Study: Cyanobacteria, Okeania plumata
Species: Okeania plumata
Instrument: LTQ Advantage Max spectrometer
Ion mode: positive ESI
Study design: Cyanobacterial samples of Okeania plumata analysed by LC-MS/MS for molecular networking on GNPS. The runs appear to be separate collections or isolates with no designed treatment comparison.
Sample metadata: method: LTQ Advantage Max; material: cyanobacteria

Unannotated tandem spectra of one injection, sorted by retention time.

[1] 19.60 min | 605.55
MAJOR, 20-100%: 500.382 501.251 529.466 530.456 545.337 546.152 586.908. MINOR, 0-20%: 502.433 518.246 534.176 547.474 558.952 561.374 596.333.

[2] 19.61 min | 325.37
MAJOR, 20-100%: 228.757 265.268 296.115 307.202 316.778. MINOR, 0-20%: 101.988 159.183 168.814 190.962 228.072 245.955 293.727 297.308 308.329.

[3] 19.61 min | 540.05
MAJOR, 20-100%: 479.378 512.328 513.425 523.416. MINOR, 0-20%: 300.252 439.217 467.248 469.394 497.463 505.394 507.420 508.316 511.307 521.264.

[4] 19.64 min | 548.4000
MAJOR, 20-100%: 380.191 476.354 530.313. MINOR, 0-20%: 308.151 324.235 381.192.

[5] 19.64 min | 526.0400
MAJOR, 20-100%: 300.236 497.245 507.335 508.271. MINOR, 0-20%: 301.253 333.054 439.404 454.230 466.392 475.279 476.352 481.322 499.421 509.376.

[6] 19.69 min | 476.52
MAJOR, 20-100%: 155.068 176.010 252.117 266.215. MINOR, 0-20%: 169.070 177.134 253.212 267.131 308.173 344.207 458.377.

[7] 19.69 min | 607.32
MAJOR, 20-100%: 547.323 548.356 549.354 579.320 580.451. MINOR, 0-20%: 487.329 503.328 519.328 520.343 529.189 531.298 532.303 561.319 589.352.

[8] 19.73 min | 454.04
MAJOR, 20-100%: 169.203 286.238 336.021 361.349 384.821 398.280 412.397 418.192 422.180 425.255 435.373 436.397 439.253 440.332.

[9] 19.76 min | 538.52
MAJOR, 20-100%: 507.382 520.400. MINOR, 0-20%: 252.166 370.047 434.684 446.448 481.156 494.479 510.170 511.284 521.338.

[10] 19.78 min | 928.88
MAJOR, 20-100%: 581.269 584.345 633.558 664.854 730.575 767.549 866.377 868.725 870.959 883.517 897.196 909.989 910.614 911.645.

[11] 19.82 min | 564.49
MAJOR, 20-100%: 381.197 382.180 394.213 395.229 396.254 477.569 478.360 492.336 546.304. MINOR, 0-20%: 308.141 309.194 310.255 491.570 547.437.

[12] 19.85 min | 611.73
MAJOR, 20-100%: 341.232 414.491 537.463 538.333 551.279 552.317 553.232 567.409 568.341 579.078 582.397 583.464 593.270 594.365.
